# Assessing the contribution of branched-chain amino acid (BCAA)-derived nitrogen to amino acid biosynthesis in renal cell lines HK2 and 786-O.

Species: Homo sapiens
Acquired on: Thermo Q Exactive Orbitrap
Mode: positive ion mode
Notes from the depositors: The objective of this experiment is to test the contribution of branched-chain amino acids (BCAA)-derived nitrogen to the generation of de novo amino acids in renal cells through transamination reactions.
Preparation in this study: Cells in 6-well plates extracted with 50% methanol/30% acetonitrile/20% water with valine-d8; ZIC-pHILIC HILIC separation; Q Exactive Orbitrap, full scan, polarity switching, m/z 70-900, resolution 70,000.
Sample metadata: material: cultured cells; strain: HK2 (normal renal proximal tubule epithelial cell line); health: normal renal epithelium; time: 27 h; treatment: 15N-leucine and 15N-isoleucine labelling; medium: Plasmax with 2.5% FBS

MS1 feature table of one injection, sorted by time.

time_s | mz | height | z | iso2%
1172 | 167.012 | 9.9e4 | - | -
1180 | 124.041 | 1.0e5 | - | -
1181 | 463.145 | 1.1e5 | - | -
1190 | 135.101 | 1.3e6 | - | -
1190 | 710.929 | 1.4e5 | - | -
1190 | 618.569 | 1.1e5 | - | -
1194 | 709.931 | 1.5e5 | - | -
1194 | 711.073 | 9.7e4 | - | -
1195 | 98.984 | 9.0e5 | - | -
1195 | 332.278 | 3.5e5 | - | -
1195 | 141.091 | 1.9e5 | - | -
1195 | 114.055 | 1.1e5 | - | -
1197 | 135.101 | 1.2e6 | - | -
1197 | 129.138 | 8.4e5 | - | -
1197 | 123.040 | 7.8e5 | - | -
1197 | 212.080 | 1.0e5 | - | -
1201 | 147.162 | 4.2e5 | - | -
1203 | 710.217 | 1.2e5 | - | -
1203 | 304.265 | 1.1e5 | - | -
1203 | 710.360 | 1.1e5 | - | -
1205 | 199.179 | 9.3e4 | - | -
1206 | 141.050 | 2.2e5 | - | -
1206 | 710.502 | 1.1e5 | - | -
1210 | 289.227 | 1.2e5 | - | -
1211 | 116.002 | 1.7e5 | - | -
1214 | 124.041 | 1.1e5 | - | -
1214 | 376.059 | 1.0e5 | - | -
1214 | 710.644 | 9.6e4 | - | -
1215 | 98.984 | 8.6e5 | - | -
1215 | 710.787 | 1.2e5 | - | -
1215 | 171.959 | 1.0e5 | - | -
1215 | 212.080 | 9.4e4 | - | -
1216 | 227.127 | 9.8e4 | - | -
1222 | 135.101 | 1.3e6 | - | -
1224 | 462.145 | 2.4e5 | - | -
1225 | 139.050 | 1.5e5 | - | -
1228 | 202.068 | 1.4e5 | - | -
1231 | 143.039 | 9.8e5 | - | -
1231 | 164.066 | 6.8e5 | - | -
1232 | 135.101 | 1.3e6 | - | -
1232 | 157.028 | 2.7e5 | - | -
1232 | 212.985 | 1.2e5 | - | -
1236 | 140.997 | 2.9e5 | - | -
1237 | 223.050 | 1.4e5 | - | -
1238 | 125.096 | 1.1e5 | - | -
1241 | 284.196 | 2.2e5 | - | -
1242 | 374.062 | 3.0e5 | - | -
1242 | 304.262 | 1.0e5 | - | -
1245 | 132.076 | 1.2e6 | - | -
1245 | 136.061 | 1.1e6 | - | -
1245 | 116.070 | 4.3e5 | - | -
1245 | 144.927 | 4.1e5 | - | -
1245 | 168.945 | 3.5e5 | - | -
1245 | 137.058 | 2.1e5 | - | -
1245 | 274.909 | 1.9e5 | - | -
1245 | 258.109 | 1.8e5 | - | -
1245 | 273.166 | 1.7e5 | - | -
1245 | 256.058 | 1.3e5 | - | -
1245 | 104.107 | 1.1e5 | - | -
1245 | 204.122 | 9.4e4 | - | -
1246 | 182.023 | 7.4e5 | - | -
1247 | 236.112 | 5.1e5 | 1 | -
1247 | 212.127 | 1.4e5 | - | -
1249 | 372.065 | 3.1e5 | - | -
1249 | 212.084 | 2.4e5 | - | -
1250 | 119.039 | 3.1e5 | - | -
1250 | 236.896 | 1.3e5 | - | -
1250 | 445.163 | 1.1e5 | - | -
1251 | 216.066 | 8.8e5 | - | -
1251 | 306.253 | 3.0e5 | - | -
1251 | 127.111 | 1.6e5 | - | -
1251 | 100.039 | 1.3e5 | - | -
1252 | 102.127 | 6.2e5 | 1 | -
1252 | 193.094 | 1.9e5 | - | -
1252 | 120.023 | 1.4e5 | - | -
1254 | 212.105 | 2.2e5 | - | -
1254 | 212.103 | 2.1e5 | - | -
1254 | 275.103 | 1.2e5 | - | -
1254 | 124.096 | 1.2e5 | - | -
1255 | 166.046 | 1.6e5 | - | -
1255 | 197.016 | 1.0e5 | - | -
1255 | 159.007 | 1.0e5 | - | -
1256 | 135.101 | 1.2e6 | - | -
1256 | 212.064 | 1.2e5 | - | -
1258 | 212.108 | 9.6e4 | - | -
1260 | 214.098 | 2.9e5 | - | -
1262 | 159.065 | 2.2e5 | - | -
1264 | 187.143 | 9.3e4 | - | -
1265 | 304.229 | 1.1e5 | - | -
1267 | 196.080 | 2.8e5 | - | -
1267 | 213.093 | 1.9e5 | - | -
1270 | 318.263 | 9.4e4 | - | -
1272 | 136.075 | 1.1e6 | - | -
1272 | 88.075 | 1.0e6 | - | -
1272 | 232.190 | 6.3e5 | - | -
1272 | 195.087 | 4.9e5 | - | -
1272 | 254.173 | 1.8e5 | - | -
1273 | 343.294 | 1.2e5 | - | -
1273 | 199.179 | 1.1e5 | - | -
1273 | 226.179 | 1.1e5 | - | -
